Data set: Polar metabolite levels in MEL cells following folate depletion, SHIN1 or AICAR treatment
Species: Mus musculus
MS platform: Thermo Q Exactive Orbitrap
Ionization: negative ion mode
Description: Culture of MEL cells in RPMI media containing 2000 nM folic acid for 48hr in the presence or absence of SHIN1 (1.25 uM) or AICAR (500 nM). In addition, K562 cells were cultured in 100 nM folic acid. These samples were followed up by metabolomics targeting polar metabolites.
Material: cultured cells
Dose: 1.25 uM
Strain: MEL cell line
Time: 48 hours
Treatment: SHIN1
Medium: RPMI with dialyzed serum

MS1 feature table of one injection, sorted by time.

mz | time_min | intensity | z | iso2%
335.042 | 6.59 | 7.3e5 | 1 | -
260.046 | 6.59 | 2.0e5 | - | -
186.045 | 6.59 | 1.2e5 | - | -
319.030 | 6.59 | 9.7e4 | - | -
157.062 | 6.61 | 3.5e5 | 1 | -
212.067 | 6.61 | 3.0e5 | 1 | -
139.051 | 6.61 | 2.0e5 | - | -
425.057 | 6.61 | 7.1e4 | - | -
105.019 | 6.66 | 3.9e5 | - | -
163.018 | 6.66 | 6.1e4 | - | -
222.098 | 6.69 | 4.5e5 | 1 | -
103.003 | 6.69 | 4.1e5 | - | -
309.046 | 6.69 | 1.8e5 | - | -
361.057 | 6.78 | 8.8e4 | - | -
354.067 | 6.78 | 7.3e4 | - | -
362.053 | 6.81 | 3.1e5 | - | -
253.031 | 6.83 | 1.5e5 | - | -
199.036 | 6.83 | 1.1e5 | - | -
266.998 | 6.83 | 1.0e5 | - | -
243.062 | 6.88 | 7.2e4 | - | -
334.058 | 6.91 | 3.5e5 | - | -
270.101 | 6.91 | 1.3e5 | 1 | -
333.062 | 6.91 | 1.0e5 | - | -
279.053 | 6.91 | 6.2e4 | - | -
300.036 | 6.93 | 5.1e5 | - | -
146.017 | 6.93 | 2.0e5 | - | -
248.002 | 6.98 | 9.6e4 | - | -
155.001 | 7.00 | 4.4e5 | - | -
208.009 | 7.00 | 1.7e5 | - | -
117.004 | 7.04 | 1.4e5 | - | -
132.982 | 7.04 | 1.3e5 | - | -
306.063 | 7.08 | 7.2e5 | - | -
305.067 | 7.08 | 1.8e5 | - | -
305.099 | 7.08 | 7.0e4 | - | -
278.068 | 7.08 | 6.5e4 | - | -
134.046 | 7.12 | 5.7e5 | - | -
242.015 | 7.12 | 1.5e5 | - | -
224.004 | 7.12 | 1.3e5 | - | -
212.004 | 7.12 | 1.1e5 | - | -
142.998 | 7.16 | 6.2e5 | - | -
141.017 | 7.16 | 4.2e5 | - | -
99.006 | 7.16 | 2.4e5 | - | -
205.994 | 7.16 | 6.6e4 | - | -
146.966 | 7.16 | 6.6e4 | - | -
201.025 | 7.20 | 9.2e5 | - | -
203.023 | 7.20 | 8.9e4 | - | -
231.050 | 7.24 | 7.0e5 | - | -
287.051 | 7.24 | 1.9e5 | - | -
250.020 | 7.27 | 9.2e5 | - | -
293.051 | 7.27 | 8.6e5 | - | -
202.035 | 7.27 | 6.6e5 | - | -
335.061 | 7.27 | 5.7e5 | - | -
379.051 | 7.27 | 5.7e5 | - | -
187.092 | 7.27 | 5.6e5 | - | -
300.072 | 7.27 | 5.4e5 | - | -
146.046 | 7.27 | 5.0e5 | - | -
265.001 | 7.27 | 4.7e5 | - | -
258.061 | 7.27 | 4.5e5 | - | -
361.041 | 7.27 | 4.4e5 | - | -
119.035 | 7.27 | 4.3e5 | - | -
286.056 | 7.27 | 3.6e5 | - | -
142.014 | 7.27 | 3.6e5 | - | -
251.040 | 7.27 | 3.1e5 | - | -
333.046 | 7.27 | 2.9e5 | - | -
204.015 | 7.27 | 2.9e5 | - | -
364.088 | 7.27 | 2.8e5 | - | -
155.046 | 7.27 | 2.6e5 | - | -
316.067 | 7.27 | 2.5e5 | - | -
169.025 | 7.27 | 2.4e5 | - | -
373.088 | 7.27 | 2.3e5 | - | -
231.062 | 7.27 | 2.2e5 | - | -
362.072 | 7.27 | 2.2e5 | - | -
348.057 | 7.27 | 2.1e5 | - | -
246.061 | 7.27 | 1.9e5 | - | -
259.056 | 7.27 | 1.9e5 | - | -
204.051 | 7.27 | 1.7e5 | - | -
100.004 | 7.27 | 1.4e5 | - | -
349.088 | 7.27 | 1.3e5 | - | -
299.088 | 7.27 | 1.1e5 | - | -
361.088 | 7.27 | 1.0e5 | - | -
508.092 | 7.27 | 7.2e4 | - | -
172.025 | 7.31 | 9.9e5 | - | -
148.985 | 7.31 | 9.0e5 | - | -
350.109 | 7.31 | 8.4e5 | - | -
202.011 | 7.31 | 8.2e5 | - | -
118.014 | 7.31 | 8.0e5 | - | -
397.039 | 7.31 | 7.6e5 | - | -
218.030 | 7.31 | 7.4e5 | - | -
125.996 | 7.31 | 6.8e5 | - | -
200.019 | 7.31 | 6.4e5 | - | -
219.014 | 7.31 | 6.4e5 | - | -
263.040 | 7.31 | 6.1e5 | - | -
238.020 | 7.31 | 6.0e5 | - | -
74.025 | 7.31 | 5.9e5 | - | -
139.999 | 7.31 | 5.9e5 | - | -
407.063 | 7.31 | 5.4e5 | - | -
259.009 | 7.31 | 5.3e5 | - | -
408.058 | 7.31 | 5.0e5 | - | -
344.062 | 7.31 | 4.6e5 | - | -
247.026 | 7.31 | 4.3e5 | - | -
101.005 | 7.31 | 4.1e5 | - | -
161.045 | 7.31 | 3.7e5 | - | -
260.077 | 7.31 | 3.6e5 | - | -
236.041 | 7.31 | 3.4e5 | - | -
193.035 | 7.31 | 3.3e5 | - | -
243.014 | 7.31 | 3.3e5 | - | -
199.024 | 7.31 | 3.2e5 | - | -
156.030 | 7.31 | 3.0e5 | - | -
113.024 | 7.31 | 3.0e5 | - | -
320.043 | 7.31 | 2.9e5 | - | -
131.035 | 7.31 | 2.9e5 | - | -
232.046 | 7.31 | 2.9e5 | - | -
290.051 | 7.31 | 2.9e5 | - | -
295.067 | 7.31 | 2.9e5 | - | -
112.051 | 7.31 | 2.7e5 | - | -
302.051 | 7.31 | 2.6e5 | - | -
264.072 | 7.31 | 2.6e5 | - | -
274.056 | 7.31 | 2.6e5 | - | -
364.051 | 7.31 | 2.6e5 | - | -
170.009 | 7.31 | 2.5e5 | - | -
139.015 | 7.31 | 2.3e5 | - | -
126.019 | 7.31 | 2.1e5 | - | -
201.004 | 7.31 | 2.0e5 | - | -
73.029 | 7.31 | 2.0e5 | - | -
192.051 | 7.31 | 2.0e5 | - | -
322.077 | 7.31 | 1.8e5 | - | -
198.040 | 7.31 | 1.7e5 | - | -
272.040 | 7.31 | 1.5e5 | - | -
244.046 | 7.31 | 1.5e5 | - | -
180.975 | 7.31 | 1.5e5 | - | -
152.035 | 7.31 | 1.4e5 | - | -
269.027 | 7.31 | 1.0e5 | - | -
135.030 | 7.35 | 9.0e5 | - | -
349.041 | 7.35 | 8.8e5 | - | -
128.983 | 7.35 | 8.4e5 | - | -
322.041 | 7.35 | 7.4e5 | - | -
245.030 | 7.35 | 5.5e5 | - | -
221.066 | 7.35 | 4.9e5 | - | -
71.014 | 7.35 | 4.8e5 | - | -
86.001 | 7.35 | 4.5e5 | - | -
171.041 | 7.35 | 4.4e5 | - | -
245.010 | 7.35 | 4.2e5 | - | -
423.058 | 7.35 | 4.0e5 | - | -
291.035 | 7.35 | 3.8e5 | - | -
393.048 | 7.35 | 3.4e5 | - | -
323.061 | 7.35 | 3.2e5 | - | -
271.007 | 7.35 | 2.1e5 | - | -
173.056 | 7.35 | 2.0e5 | - | -
285.025 | 7.35 | 1.5e5 | - | -
249.025 | 7.35 | 1.5e5 | - | -
233.010 | 7.35 | 1.3e5 | - | -
329.062 | 7.39 | 8.4e5 | 1 | -
367.051 | 7.39 | 8.4e5 | - | -
105.019 | 7.39 | 8.0e5 | - | -
275.021 | 7.39 | 7.2e5 | - | -
231.014 | 7.39 | 5.8e5 | - | -
387.037 | 7.39 | 5.8e5 | - | -
303.035 | 7.39 | 5.0e5 | - | -
112.988 | 7.39 | 4.3e5 | - | -
116.983 | 7.39 | 4.0e5 | - | -
116.035 | 7.39 | 2.9e5 | - | -
374.041 | 7.39 | 2.7e5 | - | -
162.040 | 7.39 | 2.5e5 | - | -
217.016 | 7.39 | 2.2e5 | - | -
332.062 | 7.39 | 2.0e5 | - | -
309.045 | 7.39 | 1.7e5 | - | -
429.078 | 7.39 | 1.5e5 | - | -
504.079 | 7.39 | 1.3e5 | 1 | -
100.012 | 7.39 | 1.2e5 | - | -
179.056 | 7.39 | 1.2e5 | - | -
170.045 | 7.39 | 1.2e5 | - | -
100.988 | 7.39 | 1.2e5 | - | -
273.025 | 7.39 | 1.1e5 | - | -
212.004 | 7.39 | 9.9e4 | - | -
115.040 | 7.39 | 9.5e4 | - | -
283.057 | 7.43 | 9.0e5 | - | -
361.021 | 7.43 | 5.6e5 | - | -
376.032 | 7.43 | 4.7e5 | - | -
388.052 | 7.43 | 4.5e5 | 1 | -
160.025 | 7.43 | 3.2e5 | - | -
348.025 | 7.43 | 2.4e5 | - | -
333.027 | 7.43 | 2.2e5 | - | -
360.025 | 7.43 | 1.6e5 | - | -
198.001 | 7.43 | 9.4e4 | - | -
268.057 | 7.43 | 9.2e4 | - | -
115.999 | 7.43 | 7.8e4 | - | -
112.004 | 7.43 | 7.5e4 | - | -
292.067 | 7.43 | 7.0e4 | - | -
127.999 | 7.43 | 6.5e4 | - | -
125.024 | 7.43 | 6.4e4 | - | -
349.022 | 7.46 | 8.9e5 | - | -
390.036 | 7.46 | 7.1e5 | - | -
85.029 | 7.46 | 5.8e5 | - | -
113.996 | 7.46 | 4.8e5 | - | -
345.027 | 7.46 | 4.3e5 | - | -
335.042 | 7.46 | 3.5e5 | - | -
363.037 | 7.46 | 2.5e5 | - | -
141.030 | 7.46 | 2.3e5 | - | -
172.958 | 7.46 | 2.0e5 | - | -
409.042 | 7.46 | 1.4e5 | - | -
341.036 | 7.46 | 1.1e5 | - | -
133.014 | 7.50 | 9.0e5 | - | -
289.020 | 7.50 | 7.1e5 | - | -
99.020 | 7.50 | 5.0e5 | - | -
294.993 | 7.50 | 4.2e5 | - | -
372.970 | 7.50 | 3.2e5 | - | -
397.062 | 7.50 | 2.9e5 | - | -
237.124 | 7.50 | 2.4e5 | - | -
447.058 | 7.50 | 2.1e5 | - | -
220.046 | 7.50 | 2.0e5 | - | -
374.053 | 7.50 | 1.6e5 | - | -
185.056 | 7.50 | 1.5e5 | - | -
204.027 | 7.50 | 1.4e5 | - | -
406.042 | 7.50 | 1.1e5 | - | -
344.030 | 7.50 | 1.0e5 | - | -
389.035 | 7.50 | 1.0e5 | - | -
201.051 | 7.50 | 8.1e4 | - | -
247.045 | 7.54 | 8.6e5 | - | -
304.035 | 7.54 | 7.6e5 | - | -
320.062 | 7.54 | 7.4e5 | 1 | -
259.093 | 7.54 | 6.2e5 | 1 | -
114.019 | 7.54 | 6.0e5 | - | -
100.985 | 7.54 | 5.2e5 | - | -
285.072 | 7.54 | 5.0e5 | - | -
277.056 | 7.54 | 3.3e5 | - | -
215.019 | 7.54 | 3.1e5 | - | -
288.072 | 7.54 | 2.7e5 | - | -
364.081 | 7.54 | 2.7e5 | - | -
395.046 | 7.54 | 2.1e5 | - | -
263.021 | 7.54 | 1.9e5 | - | -
144.006 | 7.54 | 1.5e5 | - | -
169.098 | 7.54 | 8.6e4 | - | -
154.014 | 7.54 | 7.8e4 | - | -
86.025 | 7.54 | 7.6e4 | - | -
189.051 | 7.54 | 6.0e4 | - | -
288.053 | 7.58 | 8.9e5 | 1 | -
189.021 | 7.58 | 8.6e5 | - | -
361.058 | 7.58 | 4.4e5 | - | -
144.030 | 7.58 | 4.3e5 | - | -
277.036 | 7.58 | 3.4e5 | - | -
171.030 | 7.58 | 3.1e5 | - | -
247.026 | 7.58 | 2.7e5 | - | -
784.153 | 7.58 | 2.6e5 | - | -
95.980 | 7.58 | 2.6e5 | - | -
209.030 | 7.58 | 2.3e5 | - | -
299.040 | 7.58 | 2.2e5 | - | -
202.048 | 7.58 | 1.9e5 | - | -
212.075 | 7.58 | 1.5e5 | - | -
290.032 | 7.58 | 1.5e5 | - | -
116.959 | 7.58 | 9.1e4 | - | -
319.078 | 7.58 | 8.5e4 | - | -
297.046 | 7.62 | 4.5e5 | - | -
189.090 | 7.62 | 2.8e5 | - | -
255.035 | 7.62 | 1.8e5 | - | -
279.035 | 7.62 | 1.6e5 | - | -
269.030 | 7.62 | 1.5e5 | - | -
304.980 | 7.62 | 1.3e5 | - | -
219.016 | 7.66 | 2.6e5 | - | -
108.027 | 7.66 | 1.5e5 | - | -
219.020 | 7.69 | 8.6e5 | - | -
105.028 | 7.69 | 6.4e5 | - | -
219.042 | 7.69 | 6.4e5 | - | -
72.993 | 7.69 | 6.3e5 | - | -
153.019 | 7.69 | 5.9e5 | - | -
105.012 | 7.69 | 5.1e5 | - | -
353.092 | 7.69 | 4.7e5 | 1 | -
214.036 | 7.69 | 2.8e5 | - | -
287.021 | 7.69 | 1.7e5 | - | -
219.118 | 7.69 | 1.6e5 | - | -
105.281 | 7.69 | 1.5e5 | - | -
101.005 | 7.69 | 1.3e5 | - | -
130.019 | 7.69 | 1.2e5 | - | -
192.051 | 7.69 | 1.1e5 | - | -
330.979 | 7.73 | 6.3e5 | - | -
211.045 | 7.73 | 5.5e5 | - | -
105.031 | 7.73 | 4.9e5 | - | -
333.045 | 7.73 | 3.4e5 | - | -
119.035 | 7.73 | 3.4e5 | - | -
187.072 | 7.73 | 3.3e5 | - | -
164.986 | 7.73 | 2.5e5 | - | -
146.975 | 7.73 | 2.2e5 | - | -
367.014 | 7.73 | 1.5e5 | - | -
218.946 | 7.73 | 1.3e5 | - | -
318.046 | 7.77 | 5.4e5 | - | -
131.015 | 7.77 | 5.1e5 | - | -
105.026 | 7.77 | 4.0e5 | - | -
105.009 | 7.77 | 4.0e5 | - | -
149.045 | 7.77 | 3.6e5 | - | -
218.046 | 7.77 | 2.1e5 | - | -
144.999 | 7.77 | 1.7e5 | - | -
240.014 | 7.81 | 3.9e5 | - | -
219.046 | 7.81 | 2.2e5 | - | -
113.024 | 7.81 | 1.9e5 | - | -
208.993 | 7.85 | 6.2e5 | - | -
297.009 | 7.85 | 3.6e5 | - | -
291.035 | 7.85 | 3.5e5 | - | -
328.078 | 7.85 | 2.8e5 | - | -
193.046 | 7.85 | 2.7e5 | - | -
293.175 | 7.85 | 2.6e5 | - | -
207.996 | 7.85 | 1.9e5 | - | -
393.078 | 7.85 | 1.8e5 | - | -
156.030 | 7.85 | 1.4e5 | - | -
304.980 | 7.85 | 1.3e5 | - | -
168.030 | 7.85 | 1.2e5 | - | -
233.047 | 7.85 | 1.2e5 | - | -
188.028 | 7.85 | 8.1e4 | - | -
115.040 | 7.85 | 7.9e4 | - | -
191.039 | 7.88 | 4.6e5 | - | -
294.082 | 7.88 | 4.5e5 | - | -
319.046 | 7.88 | 4.0e5 | - | -
255.062 | 7.88 | 3.6e5 | - | -
388.052 | 7.88 | 3.6e5 | 1 | -
127.040 | 7.88 | 3.6e5 | - | -
216.051 | 7.88 | 3.6e5 | - | -
346.046 | 7.88 | 3.1e5 | - | -
275.021 | 7.88 | 2.8e5 | - | -
130.087 | 7.88 | 1.7e5 | - | -
145.050 | 7.88 | 1.5e5 | - | -
286.970 | 7.88 | 1.3e5 | - | -
86.025 | 7.88 | 1.3e5 | - | -
306.035 | 7.88 | 1.2e5 | - | -
296.012 | 7.88 | 1.0e5 | - | -
391.068 | 7.88 | 8.2e4 | - | -
134.046 | 7.88 | 7.6e4 | - | -
124.040 | 7.88 | 6.7e4 | - | -
304.048 | 7.92 | 5.4e5 | - | -
144.006 | 7.92 | 4.2e5 | - | -
425.057 | 7.92 | 3.8e5 | - | -
247.026 | 7.92 | 3.1e5 | - | -
259.026 | 7.92 | 2.8e5 | - | -
215.019 | 7.92 | 2.2e5 | - | -
176.020 | 7.92 | 2.1e5 | - | -
403.060 | 7.92 | 2.1e5 | - | -
290.032 | 7.92 | 1.9e5 | - | -
278.062 | 7.92 | 1.7e5 | - | -
316.047 | 7.92 | 1.6e5 | - | -
337.003 | 7.92 | 1.5e5 | - | -
159.066 | 7.92 | 1.5e5 | - | -
303.051 | 7.92 | 1.4e5 | - | -
141.019 | 7.92 | 1.3e5 | - | -
88.023 | 7.92 | 1.3e5 | - | -
189.040 | 7.92 | 1.2e5 | - | -
276.072 | 7.92 | 1.1e5 | - | -
291.016 | 7.92 | 1.0e5 | - | -
383.046 | 7.92 | 8.1e4 | - | -
278.040 | 7.92 | 8.0e4 | - | -
259.045 | 7.92 | 7.4e4 | - | -
169.098 | 7.92 | 7.2e4 | - | -
235.045 | 7.92 | 6.1e4 | - | -
129.030 | 7.92 | 6.0e4 | - | -
245.030 | 7.96 | 5.7e5 | - | -
221.030 | 7.96 | 4.1e5 | - | -
151.996 | 7.96 | 3.1e5 | - | -
263.021 | 7.96 | 2.4e5 | - | -
318.027 | 7.96 | 2.4e5 | - | -
272.088 | 7.96 | 2.0e5 | - | -
332.062 | 7.96 | 2.0e5 | - | -
234.061 | 7.96 | 1.9e5 | - | -
198.040 | 7.96 | 1.8e5 | - | -
323.061 | 7.96 | 1.8e5 | - | -
377.072 | 7.96 | 1.7e5 | - | -
377.053 | 7.96 | 1.7e5 | - | -
374.041 | 7.96 | 1.2e5 | - | -
283.057 | 7.96 | 1.1e5 | - | -
189.051 | 7.96 | 1.1e5 | - | -
308.062 | 7.96 | 8.6e4 | - | -
116.959 | 7.96 | 8.5e4 | - | -
349.067 | 7.96 | 8.0e4 | - | -
371.046 | 7.96 | 7.9e4 | - | -
100.004 | 7.96 | 7.1e4 | - | -
293.068 | 7.96 | 6.8e4 | - | -
257.030 | 7.96 | 6.1e4 | - | -
264.054 | 8.00 | 4.9e5 | 1 | -
375.037 | 8.00 | 4.1e5 | - | -
301.020 | 8.00 | 2.6e5 | - | -
293.051 | 8.00 | 2.0e5 | - | -
229.035 | 8.00 | 1.3e5 | - | -
336.057 | 8.00 | 1.2e5 | - | -
382.063 | 8.00 | 1.0e5 | - | -
146.046 | 8.00 | 1.0e5 | - | -
307.030 | 8.00 | 1.0e5 | - | -
220.064 | 8.00 | 9.8e4 | - | -
201.004 | 8.00 | 9.6e4 | - | -
327.083 | 8.00 | 7.1e4 | - | -
154.014 | 8.00 | 6.8e4 | - | -
203.019 | 8.00 | 6.7e4 | - | -
378.047 | 8.00 | 6.2e4 | - | -
228.998 | 8.04 | 8.8e5 | 1 | -
259.009 | 8.04 | 4.4e5 | - | -
71.014 | 8.04 | 4.4e5 | - | -
192.023 | 8.04 | 2.7e5 | - | -
172.958 | 8.04 | 1.8e5 | - | -
287.004 | 8.04 | 1.7e5 | - | -
288.072 | 8.04 | 1.7e5 | - | -
294.993 | 8.04 | 1.5e5 | - | -
258.061 | 8.04 | 1.2e5 | - | -
135.971 | 8.04 | 1.2e5 | - | -
164.056 | 8.04 | 1.2e5 | - | -
323.079 | 8.04 | 9.4e4 | - | -
201.040 | 8.04 | 8.8e4 | - | -
